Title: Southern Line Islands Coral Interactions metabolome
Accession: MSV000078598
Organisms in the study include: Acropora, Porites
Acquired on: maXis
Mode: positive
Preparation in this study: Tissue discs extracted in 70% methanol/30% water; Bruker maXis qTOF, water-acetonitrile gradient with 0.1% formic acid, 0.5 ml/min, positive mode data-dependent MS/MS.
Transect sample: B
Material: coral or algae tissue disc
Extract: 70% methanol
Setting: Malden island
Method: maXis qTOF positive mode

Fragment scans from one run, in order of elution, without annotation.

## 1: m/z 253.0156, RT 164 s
strong (>30%): 235.001 233.975 216.984 198.971 186.163 183.177
medium (5-30%): 237.996 235.995 201.120 157.009 155.074 140.951 138.994 136.964

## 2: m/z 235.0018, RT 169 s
strong (>30%): 235.002 218.985 196.981 169.014 140.958 139.142 138.984 134.130 122.998 113.988
medium (5-30%): 216.995 213.011 180.964 166.005

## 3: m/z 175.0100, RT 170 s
strong (>30%): 175.008 157.996 156.994 154.980 143.012 139.984 138.980 134.007 125.003 120.979 116.999 113.996 107.019 88.968

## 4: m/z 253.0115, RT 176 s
strong (>30%): 235.001 200.979 198.972
medium (5-30%): 250.935 226.147 216.982 215.003 199.976 185.007 180.956 175.024 157.009 127.994 117.981

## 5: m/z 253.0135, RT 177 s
strong (>30%): 235.000 234.972 218.986 216.983 201.968 200.982 199.042 198.972 180.961 180.007 175.024 174.987 167.955 145.126

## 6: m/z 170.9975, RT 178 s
strong (>30%): 134.971 134.010 112.985 87.955
medium (5-30%): 169.022 145.981 135.969 129.012 123.981 116.937 115.992 113.962 111.034 109.123

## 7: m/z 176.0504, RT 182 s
strong (>30%): 174.153 159.010 158.008 156.996 155.012 143.019 140.987 138.985 117.014 114.976 107.012 102.110 97.977 65.072

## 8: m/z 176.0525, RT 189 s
strong (>30%): 140.988 139.990 138.996 134.010 120.977 106.986
medium (5-30%): 157.001 156.996 156.851 141.990 138.978 122.977 107.015

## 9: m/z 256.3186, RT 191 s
strong (>30%): 253.008 249.191 237.002 236.008 199.963 198.978 195.977 165.014 157.014 153.934 140.948 138.992 126.091 116.956

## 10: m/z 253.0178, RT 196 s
strong (>30%): 237.005 235.003 216.990 198.974
medium (5-30%): 240.984 230.940 216.985 193.984 192.926 165.933 162.957 149.058 121.128 116.997

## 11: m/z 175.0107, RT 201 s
strong (>30%): 175.011 168.996 157.012 157.002 156.995 140.991 138.985 134.006 124.030 120.977 119.010 116.999 92.925 74.947

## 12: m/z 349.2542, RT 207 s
strong (>30%): 347.217 301.966 297.971 292.291 291.951 289.958 289.927 279.955 265.033 234.950 200.988 179.121 165.119 109.048

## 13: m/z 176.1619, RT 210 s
strong (>30%): 158.995 156.997 141.990 140.993 138.977 122.982 115.992
medium (5-30%): 171.002 153.998 150.987 138.996 134.968 120.979 94.920

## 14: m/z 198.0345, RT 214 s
strong (>30%): 175.015 156.995 140.987
medium (5-30%): 198.033 194.955 179.095 168.955 158.013 139.985 138.989 120.980 117.007 109.121 97.989

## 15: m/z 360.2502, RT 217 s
strong (>30%): 357.740 329.996 313.301 290.127 287.951 271.206 270.164 257.147 250.003 219.179 180.138 178.094 159.116 155.141

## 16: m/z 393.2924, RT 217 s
strong (>30%): 393.292
medium (5-30%): 349.948 347.261 322.035 305.122 274.860 269.223 263.893 211.168 199.090 159.970 149.054 134.968 101.971

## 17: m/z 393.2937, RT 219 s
strong (>30%): 393.294
medium (5-30%): 330.868 306.716 297.902 281.967 275.923 266.087 211.069 211.023 206.168 171.023 149.052 129.016 116.067

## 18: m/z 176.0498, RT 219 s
strong (>30%): 173.002 159.000 156.993 150.989 138.983 134.973 134.013 125.951 120.962 115.987 106.006 104.965 92.919 88.969

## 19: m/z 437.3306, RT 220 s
strong (>30%): 396.964 388.931 377.925 372.922 332.960 321.239 307.208 307.159 268.959 253.168 237.168 220.939 171.117 134.966

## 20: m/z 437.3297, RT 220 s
strong (>30%): 437.330 391.451 239.244
medium (5-30%): 418.041 388.966 385.269 374.292 367.435 360.266 328.108 318.022 275.923 262.979 198.176

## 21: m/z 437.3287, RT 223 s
strong (>30%): 437.328
medium (5-30%): 435.325 435.271 406.242 362.912 361.942 313.273 306.218 297.201 256.123 251.140 183.134 136.108 127.068

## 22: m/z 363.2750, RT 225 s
strong (>30%): 363.276 288.935 262.934 243.167 226.144
medium (5-30%): 326.142 283.034 212.965 187.058 175.011 163.168 155.057 100.092 97.122

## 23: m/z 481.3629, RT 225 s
strong (>30%): 481.365
medium (5-30%): 474.683 396.933 396.445 368.913 344.939 328.046 325.075 324.032 311.184 233.984 213.162 129.079 109.125

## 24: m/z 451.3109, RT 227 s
strong (>30%): 451.311
medium (5-30%): 449.324 393.288 389.929 305.160 288.962 275.167 256.943 241.043 215.129 169.084 164.953 137.158 123.103

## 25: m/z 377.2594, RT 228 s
strong (>30%): 377.258 364.020 333.229 308.983 300.922 282.974 282.141 273.907 257.150 241.006 235.925 210.128 171.052 141.135

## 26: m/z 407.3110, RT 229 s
strong (>30%): 407.311
medium (5-30%): 405.300 361.351 350.238 349.952 342.054 287.205 279.276 244.003 227.175 178.161 165.124 101.042 86.974

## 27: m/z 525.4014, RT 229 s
strong (>30%): 525.401
medium (5-30%): 459.413 441.954 427.191 413.352 393.454 349.315 310.949 281.179 266.162 205.171 171.106 171.039 136.104

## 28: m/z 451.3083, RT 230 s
strong (>30%): 451.314 449.325 423.455 392.291 370.903 354.000 338.940 336.913 293.067 280.178 270.158 259.165 192.921 136.104

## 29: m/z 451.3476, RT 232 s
strong (>30%): 451.344 449.297
medium (5-30%): 434.790 432.967 418.929 412.936 392.283 364.001 363.291 300.919 253.933 250.211 136.113 134.015

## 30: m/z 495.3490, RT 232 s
strong (>30%): 495.349 493.375
medium (5-30%): 451.313 437.323 436.302 432.945 421.299 398.962 379.928 377.248 356.784 340.099 159.123 130.099

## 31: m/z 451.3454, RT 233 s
strong (>30%): 451.347 449.295
medium (5-30%): 416.943 414.956 371.939 326.890 279.183 268.172 226.938 224.939 188.129 148.119 144.109 100.007

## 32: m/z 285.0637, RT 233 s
strong (>30%): 268.032 266.037 244.974 233.011 227.028 226.016 224.016 197.146 197.090 188.105 187.101 143.104
medium (5-30%): 283.252 230.209

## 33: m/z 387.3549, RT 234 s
strong (>30%): 221.176 205.176 200.105
medium (5-30%): 319.234 312.136 291.971 282.943 271.176 207.138 206.179 184.094 178.155 173.091 149.053

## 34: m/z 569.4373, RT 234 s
strong (>30%): 569.434
medium (5-30%): 519.607 513.947 511.563 489.798 487.862 457.942 437.846 426.919 400.992 389.265 368.756 349.241 306.922

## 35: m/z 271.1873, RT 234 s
strong (>30%): 249.166 233.116 232.990 229.277 228.924 227.151 203.095 199.042 192.946 191.114 185.054 177.123 140.948 111.065

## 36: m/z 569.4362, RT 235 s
strong (>30%): 569.435
medium (5-30%): 560.378 471.916 471.877 438.900 419.084 413.229 410.950 385.297 313.164 233.212 213.084 205.175 192.103

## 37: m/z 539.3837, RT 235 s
strong (>30%): 539.382
medium (5-30%): 537.405 515.347 460.284 430.852 421.320 414.918 404.907 393.968 388.860 356.961 350.947 350.906 346.909

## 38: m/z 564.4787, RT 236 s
strong (>30%): 562.778 549.481 499.764 471.929 442.858 441.054 386.122 267.173 243.183 240.184 221.184 179.166 177.168 133.114

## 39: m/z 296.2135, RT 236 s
strong (>30%): 281.145 277.231 277.085 275.960 263.971 246.131 239.993 237.057 228.172 210.936 209.010 183.193 161.171 155.958

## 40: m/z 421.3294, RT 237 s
strong (>30%): 421.332
medium (5-30%): 419.310 383.876 368.408 356.961 353.318 330.958 330.933 327.942 303.930 297.892 295.252 287.060 218.985

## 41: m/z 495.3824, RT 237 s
strong (>30%): 495.385 493.335
medium (5-30%): 437.992 372.915 362.450 342.924 340.055 333.047 291.060 287.877 283.976 226.138 185.152 141.090

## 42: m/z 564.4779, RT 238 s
strong (>30%): 518.261 495.369 475.911 463.385 446.964 429.943 410.240 388.935 364.985 175.129 138.096 134.119 133.114 127.039

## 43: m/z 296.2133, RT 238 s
strong (>30%): 294.295 281.252 255.983 252.973 244.233 237.155 232.965 231.064 208.113 183.172 183.112 183.048 140.132 101.094

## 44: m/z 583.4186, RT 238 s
strong (>30%): 583.421 549.411 530.893 518.850 506.407 461.544 457.934 428.962 391.306 342.065 334.932 181.138 114.079
medium (5-30%): 111.139

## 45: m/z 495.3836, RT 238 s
strong (>30%): 495.379 493.378 493.320 489.349 396.996 358.026 356.961 345.979 335.945 323.924 315.193 267.199 230.167 205.177

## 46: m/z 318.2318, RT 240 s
strong (>30%): 296.231 278.203 276.052 205.172 182.166 178.161
medium (5-30%): 318.228 267.173 253.201 233.960 230.983 206.181 174.161 171.151

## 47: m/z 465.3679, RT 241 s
strong (>30%): 465.366
medium (5-30%): 463.347 463.316 431.894 368.981 320.302 313.326 305.216 299.960 283.172 249.166 200.164 146.096 133.111

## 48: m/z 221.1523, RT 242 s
strong (>30%): 213.072 207.918 171.104 160.026 154.958 149.153 144.070 143.138 143.103 139.069 128.077 117.019 116.956 102.970

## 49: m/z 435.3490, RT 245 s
strong (>30%): 435.351
medium (5-30%): 403.451 381.956 368.974 347.235 324.860 319.988 316.679 277.153 255.929 233.121 223.039 99.079 63.892

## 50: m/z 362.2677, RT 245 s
strong (>30%): 362.269
medium (5-30%): 359.768 334.407 322.057 305.939 283.054 276.009 258.153 205.175 201.977 183.189 160.928 156.177 151.072

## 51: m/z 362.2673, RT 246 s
strong (>30%): 362.266 156.173
medium (5-30%): 359.813 328.324 327.945 320.936 308.249 300.336 289.284 280.972 205.176 193.062 187.131 124.103

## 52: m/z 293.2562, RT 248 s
strong (>30%): 283.242 260.018 248.166 239.159 232.216 230.155 212.140 211.197 211.176 202.174 195.131 194.125 193.161 161.171

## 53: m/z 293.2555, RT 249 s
strong (>30%): 291.254 248.164 236.172 234.944 230.156 212.141 211.191 202.169 194.128 184.153 175.155 171.112 122.056 101.969

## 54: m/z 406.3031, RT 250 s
strong (>30%): 406.304
medium (5-30%): 403.283 399.339 385.265 369.284 309.949 308.235 306.981 221.152 214.204 208.150 144.104 133.116 124.103

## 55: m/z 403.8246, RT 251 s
strong (>30%): 381.749 361.314 305.946 297.943 287.168 279.982 221.153 217.154 207.055 205.171 177.149 150.120 144.104 122.087

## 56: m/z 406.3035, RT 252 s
strong (>30%): 406.301
medium (5-30%): 404.799 403.799 379.253 336.953 327.153 304.934 268.779 268.290 218.146 166.124 144.105 122.935 111.065

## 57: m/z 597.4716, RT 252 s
strong (>30%): 597.479 408.448
medium (5-30%): 595.564 561.051 558.005 550.937 542.945 522.907 461.408 429.168 422.902 398.993 223.143 181.159

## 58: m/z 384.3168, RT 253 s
strong (>30%): 330.951 222.982 205.173 178.161 175.171 155.126 147.133
medium (5-30%): 320.943 301.050 289.199 287.118 225.047 183.184 133.115

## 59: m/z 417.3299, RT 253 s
strong (>30%): 401.985 373.972 366.157 348.977 346.427 345.143 330.690 308.969 207.178 153.112 144.108 133.116 131.091 119.114

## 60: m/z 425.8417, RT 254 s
strong (>30%): 423.332 366.436 359.439 358.436 323.298 323.086 310.261 290.931 233.187 210.159 188.137 169.133 166.121 144.118
